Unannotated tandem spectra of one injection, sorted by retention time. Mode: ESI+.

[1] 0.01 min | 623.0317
623.0318 | 100 / 558.0149 | 27 / 541.0062 | 10 / 540.0037 | 84 / 477.9853 | 30 / 475.9905 | 17 / 457.9788 | 5 / 455.9825 | 19 / 415.9659 | 11 / 413.9699 | 12 / 395.9588 | 4 / 393.9636 | 18 / 373.9561 | 4 / 351.9507 | 8 / 331.9444 | 10 / 289.9311 | 5 / 269.9240 | 4

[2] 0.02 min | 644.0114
644.0088 | 100 / 637.9720 | 4 / 622.0201 | 6 / 603.0152 | 5 / 602.0224 | 24 / 583.0090 | 6 / 582.0204 | 4 / 539.9947 | 4 / 518.0055 | 5 / 95.9385 | 4

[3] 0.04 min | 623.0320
623.0314 | 100 / 558.0149 | 28 / 541.0049 | 10 / 540.0038 | 85 / 477.9856 | 32 / 475.9897 | 17 / 457.9781 | 4 / 455.9830 | 15 / 415.9668 | 11 / 413.9699 | 12 / 393.9639 | 19 / 373.9559 | 4 / 353.9447 | 5 / 351.9513 | 7 / 331.9437 | 11 / 289.9301 | 6 / 269.9236 | 4

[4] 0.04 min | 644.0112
644.0103 | 100 / 622.0297 | 5 / 602.0197 | 29 / 548.7958 | 5 / 523.5986 | 7 / 517.9989 | 4 / 480.8093 | 3 / 480.3896 | 3 / 327.1825 | 4

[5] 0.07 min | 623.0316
623.0320 | 100 / 558.0166 | 28 / 541.0060 | 10 / 540.0041 | 85 / 478.9805 | 4 / 477.9855 | 34 / 475.9888 | 18 / 457.9778 | 5 / 455.9830 | 17 / 415.9659 | 11 / 413.9706 | 12 / 395.9590 | 4 / 393.9639 | 19 / 351.9512 | 7 / 331.9436 | 10 / 329.9487 | 4 / 289.9303 | 6 / 287.9361 | 4 / 269.9238 | 4 / 125.9665 | 4

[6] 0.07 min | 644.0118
644.0120 | 100 / 603.0311 | 12 / 602.0242 | 30 / 582.0082 | 5 / 540.0082 | 6 / 459.8112 | 4 / 455.9883 | 5

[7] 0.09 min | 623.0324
623.0318 | 100 / 559.0171 | 4 / 558.0149 | 27 / 541.0066 | 9 / 540.0040 | 84 / 478.9854 | 4 / 477.9851 | 32 / 475.9904 | 20 / 457.9790 | 5 / 455.9836 | 18 / 415.9663 | 12 / 413.9712 | 12 / 395.9601 | 4 / 393.9630 | 21 / 353.9467 | 5 / 351.9506 | 10 / 331.9442 | 10 / 291.9257 | 4 / 290.9146 | 4 / 289.9313 | 6

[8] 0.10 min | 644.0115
644.0115 | 100 / 622.0308 | 4 / 604.0300 | 4 / 603.0149 | 11 / 602.0241 | 27 / 582.0233 | 6 / 540.0130 | 4 / 518.0075 | 4 / 455.9836 | 7 / 435.9825 | 5 / 431.8666 | 5 / 350.8833 | 4 / 336.8798 | 4 / 242.9953 | 4

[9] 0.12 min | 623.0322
623.0319 | 100 / 558.0150 | 28 / 541.0069 | 9 / 540.0034 | 86 / 477.9849 | 32 / 475.9893 | 20 / 457.9800 | 6 / 455.9821 | 17 / 415.9664 | 12 / 413.9717 | 12 / 395.9598 | 4 / 393.9630 | 19 / 351.9510 | 7 / 331.9431 | 10 / 329.9475 | 4 / 291.9265 | 4 / 289.9301 | 6

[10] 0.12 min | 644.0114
644.0140 | 100 / 622.0233 | 4 / 603.0307 | 5 / 602.0215 | 24 / 542.0072 | 4 / 436.8531 | 5

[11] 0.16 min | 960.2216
646.0166 | 2 / 645.0139 | 17 / 644.0131 | 100 / 622.0192 | 5 / 357.1926 | 22 / 343.2307 | 4 / 343.1729 | 4 / 342.2075 | 8 / 341.1994 | 30 / 340.1843 | 14 / 339.1826 | 60

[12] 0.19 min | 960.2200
645.0137 | 18 / 644.0127 | 100 / 622.0295 | 5 / 358.1971 | 4 / 357.1950 | 14 / 343.2174 | 9 / 342.2037 | 7 / 341.1971 | 36 / 340.1898 | 15 / 339.1863 | 67

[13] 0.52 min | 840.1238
838.1942 | 5 / 645.0112 | 21 / 644.0109 | 100 / 622.0222 | 8 / 477.9806 | 6 / 450.8852 | 7 / 221.8836 | 5 / 219.0818 | 16

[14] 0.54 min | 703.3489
685.9724 | 4 / 685.3374 | 6 / 645.0095 | 10 / 644.0107 | 100 / 622.0253 | 9 / 602.0085 | 8 / 423.0377 | 4 / 420.1819 | 26 / 373.1991 | 6 / 351.1559 | 4 / 350.1952 | 6 / 308.1248 | 5 / 244.1040 | 5 / 243.0980 | 29 / 215.1025 | 18 / 188.1122 | 4 / 187.1086 | 4 / 150.0692 | 26

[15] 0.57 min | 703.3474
685.3426 | 8 / 657.9839 | 8 / 645.0087 | 7 / 644.0132 | 100 / 622.0364 | 15 / 602.0249 | 13 / 421.2006 | 8 / 420.1797 | 28 / 392.1538 | 5 / 335.1700 | 5 / 326.1433 | 7 / 308.1169 | 7 / 272.8852 | 5 / 243.0977 | 39 / 215.1001 | 24 / 188.8985 | 6 / 167.0580 | 6 / 150.0691 | 37 / 120.0521 | 6

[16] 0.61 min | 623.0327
623.0318 | 100 / 558.0155 | 28 / 541.0067 | 9 / 540.0045 | 88 / 478.9826 | 4 / 477.9859 | 34 / 475.9903 | 20 / 457.9798 | 5 / 455.9823 | 16 / 415.9668 | 10 / 413.9698 | 12 / 395.9605 | 4 / 393.9634 | 20 / 373.9563 | 4 / 353.9473 | 4 / 351.9526 | 7 / 331.9435 | 9 / 291.9264 | 4 / 290.9149 | 4 / 289.9317 | 5

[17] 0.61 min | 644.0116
644.0122 | 100 / 622.0264 | 11 / 603.0417 | 8 / 602.0159 | 22 / 582.0258 | 7 / 562.0076 | 5 / 414.8418 | 5 / 123.0579 | 8

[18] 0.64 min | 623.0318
623.0317 | 100 / 558.0157 | 29 / 541.0057 | 11 / 540.0040 | 89 / 478.9819 | 4 / 477.9858 | 32 / 475.9894 | 19 / 457.9793 | 4 / 455.9831 | 16 / 415.9667 | 12 / 413.9705 | 12 / 395.9596 | 4 / 393.9636 | 19 / 353.9475 | 5 / 351.9526 | 8 / 331.9442 | 11 / 291.9271 | 4 / 289.9305 | 6

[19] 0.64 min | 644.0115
644.0108 | 100 / 622.0385 | 6 / 622.0056 | 6 / 619.9644 | 4 / 602.0179 | 28 / 582.0007 | 5 / 517.9948 | 4

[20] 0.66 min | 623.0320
623.0316 | 100 / 558.0147 | 27 / 541.0070 | 10 / 540.0037 | 89 / 478.9851 | 4 / 477.9849 | 33 / 475.9907 | 18 / 457.9782 | 6 / 455.9826 | 18 / 415.9662 | 11 / 413.9706 | 11 / 395.9600 | 4 / 393.9633 | 20 / 373.9571 | 4 / 353.9460 | 5 / 351.9507 | 7 / 331.9439 | 10 / 291.9267 | 4 / 289.9302 | 6 / 269.9237 | 4

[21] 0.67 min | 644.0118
644.0091 | 100 / 622.0318 | 6 / 602.0216 | 41 / 528.9883 | 4 / 518.0079 | 5 / 456.9893 | 5 / 455.9850 | 5 / 389.8908 | 4 / 341.1933 | 6 / 325.2023 | 7 / 250.9296 | 5

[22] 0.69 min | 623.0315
623.0316 | 100 / 558.0153 | 27 / 541.0063 | 10 / 540.0038 | 82 / 478.9824 | 4 / 477.9855 | 31 / 475.9904 | 17 / 457.9790 | 5 / 455.9832 | 16 / 415.9679 | 10 / 413.9711 | 12 / 393.9626 | 16 / 351.9501 | 7 / 333.9400 | 4 / 331.9431 | 9 / 289.9314 | 5

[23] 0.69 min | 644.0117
644.0111 | 100 / 622.0333 | 4 / 603.0170 | 6 / 602.0170 | 20 / 530.9109 | 4 / 333.9400 | 4 / 327.2244 | 5

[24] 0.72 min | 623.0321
623.0319 | 100 / 558.0153 | 26 / 541.0066 | 10 / 540.0037 | 86 / 478.9857 | 4 / 477.9852 | 32 / 475.9895 | 18 / 457.9784 | 5 / 455.9825 | 16 / 415.9666 | 12 / 413.9706 | 12 / 395.9590 | 4 / 393.9636 | 20 / 351.9503 | 7 / 331.9438 | 8 / 289.9318 | 6

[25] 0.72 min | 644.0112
644.0125 | 100 / 639.9717 | 10 / 622.0324 | 10 / 604.0273 | 5 / 603.0262 | 6 / 602.0234 | 37 / 480.9342 | 5 / 394.8879 | 5 / 368.8804 | 5 / 331.2138 | 5

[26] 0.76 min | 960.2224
645.0201 | 12 / 644.0111 | 100 / 630.5853 | 3 / 622.0281 | 5 / 358.1890 | 3 / 357.1968 | 8 / 343.2066 | 6 / 343.1727 | 3 / 341.1983 | 38 / 340.1883 | 26 / 339.1842 | 65 / 158.9432 | 9

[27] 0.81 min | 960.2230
866.6031 | 4 / 645.0175 | 11 / 644.0121 | 100 / 486.8611 | 4 / 357.1937 | 26 / 355.0556 | 5 / 345.2339 | 4 / 343.2151 | 4 / 342.2001 | 6 / 341.1998 | 46 / 340.1858 | 28 / 339.1840 | 96

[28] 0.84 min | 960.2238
645.0155 | 13 / 644.0118 | 100 / 622.0256 | 5 / 357.1940 | 15 / 343.2101 | 6 / 342.1971 | 5 / 341.1993 | 48 / 340.1848 | 13 / 340.1456 | 3 / 339.1828 | 52

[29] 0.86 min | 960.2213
942.7426 | 8 / 770.7927 | 5 / 646.0328 | 6 / 645.0186 | 36 / 644.0086 | 100 / 642.8743 | 6 / 622.0218 | 7 / 358.2068 | 6 / 357.1963 | 12 / 343.2139 | 8 / 341.1977 | 47 / 340.1851 | 18 / 339.2759 | 6 / 339.1853 | 75 / 158.9386 | 6

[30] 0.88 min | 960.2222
645.0105 | 15 / 644.0099 | 100 / 357.1942 | 13 / 343.2133 | 8 / 342.1978 | 5 / 341.2012 | 37 / 340.1872 | 21 / 339.1832 | 62

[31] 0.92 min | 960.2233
798.7337 | 3 / 646.0027 | 4 / 645.0147 | 13 / 644.0114 | 100 / 622.0181 | 5 / 481.8679 | 3 / 358.2012 | 3 / 357.1961 | 12 / 343.2091 | 4 / 342.2013 | 7 / 341.1989 | 26 / 340.1909 | 13 / 339.1837 | 49

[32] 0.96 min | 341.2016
341.1999 | 77 / 223.0924 | 22 / 206.0901 | 21 / 195.0974 | 59 / 189.1077 | 24 / 187.0930 | 21 / 185.1147 | 30 / 182.0885 | 28 / 180.0742 | 33 / 177.0697 | 30 / 173.0756 | 29 / 171.0975 | 43 / 169.0797 | 33 / 165.0679 | 22 / 161.1114 | 21 / 161.0729 | 58 / 159.0946 | 31 / 159.0591 | 24 / 157.0815 | 41 / 151.0536 | 54 / 149.0753 | 31 / 147.0573 | 29 / 145.0750 | 27 / 143.0631 | 46 / 142.0547 | 29 / 135.0571 | 23 / 133.0764 | 73 / 133.0406 | 36 / 131.0621 | 41 / 123.0547 | 27 / 121.0392 | 53 / 119.0603 | 30 / 105.0422 | 100 / 95.0211 | 49 / 93.0413 | 59 / 91.0244 | 30

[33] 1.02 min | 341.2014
341.1996 | 100 / 285.1355 | 18 / 239.1273 | 28 / 223.0965 | 18 / 217.1054 | 17 / 213.1110 | 31 / 212.1014 | 20 / 209.1165 | 19 / 207.1027 | 21 / 197.1128 | 27 / 195.0993 | 39 / 185.0774 | 17 / 183.0962 | 21 / 181.0822 | 24 / 175.0929 | 28 / 169.0803 | 20 / 161.0743 | 39 / 159.0959 | 29 / 157.0801 | 39 / 156.0711 | 24 / 155.0622 | 18 / 151.0536 | 51 / 147.0574 | 29 / 143.0625 | 22 / 142.0522 | 25 / 133.0775 | 59 / 133.0415 | 41 / 123.0531 | 27 / 121.0760 | 20 / 121.0398 | 37 / 119.0596 | 24 / 117.0443 | 18 / 107.0583 | 22 / 105.0425 | 52 / 95.0205 | 40 / 93.0420 | 18

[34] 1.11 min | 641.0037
641.0015 | 20 / 622.0221 | 20 / 602.0198 | 100 / 539.9951 | 13 / 373.2268 | 12 / 325.2038 | 21 / 311.1500 | 13

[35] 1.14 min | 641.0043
641.0035 | 16 / 622.0262 | 28 / 603.0218 | 11 / 602.0200 | 100 / 517.9935 | 11

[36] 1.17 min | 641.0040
641.0010 | 21 / 622.0295 | 29 / 603.0483 | 25 / 602.0238 | 100 / 538.0043 | 19 / 325.2021 | 23

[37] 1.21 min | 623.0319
623.0320 | 100 / 558.0156 | 25 / 541.0073 | 9 / 540.0038 | 83 / 478.9816 | 4 / 477.9856 | 28 / 475.9897 | 18 / 457.9784 | 4 / 455.9833 | 16 / 415.9659 | 11 / 413.9710 | 11 / 393.9641 | 16 / 351.9517 | 6 / 331.9438 | 9 / 289.9312 | 6

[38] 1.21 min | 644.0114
644.0118 | 100 / 622.0314 | 11 / 603.0305 | 6 / 602.0252 | 20 / 582.0221 | 6 / 562.0111 | 4

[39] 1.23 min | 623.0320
623.0319 | 100 / 558.0145 | 27 / 541.0070 | 9 / 540.0038 | 83 / 477.9850 | 30 / 475.9898 | 17 / 457.9796 | 4 / 455.9821 | 15 / 415.9661 | 11 / 413.9699 | 10 / 393.9639 | 18 / 353.9457 | 5 / 351.9524 | 7 / 331.9428 | 9 / 289.9310 | 7 / 269.9230 | 4 / 125.9672 | 4

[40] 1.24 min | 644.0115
644.0114 | 100 / 622.0287 | 4 / 603.0277 | 4 / 602.0224 | 22 / 582.0089 | 4 / 539.9995 | 8 / 351.9189 | 4 / 268.9693 | 4

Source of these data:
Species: Cyanobacteria
MS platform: maXis
Preparation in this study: Extracts and SPE fractions; UltiMate 3000 UPLC, Kinetex 1.7 um C18 column (50x2.1 mm), maXis Impact HD Q-TOF with ESI, Bruker.
Study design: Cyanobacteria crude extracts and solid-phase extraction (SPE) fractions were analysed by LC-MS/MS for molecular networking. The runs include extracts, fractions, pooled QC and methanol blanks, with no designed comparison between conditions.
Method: C18 reversed phase, ESI, maXis Q-TOF
Project: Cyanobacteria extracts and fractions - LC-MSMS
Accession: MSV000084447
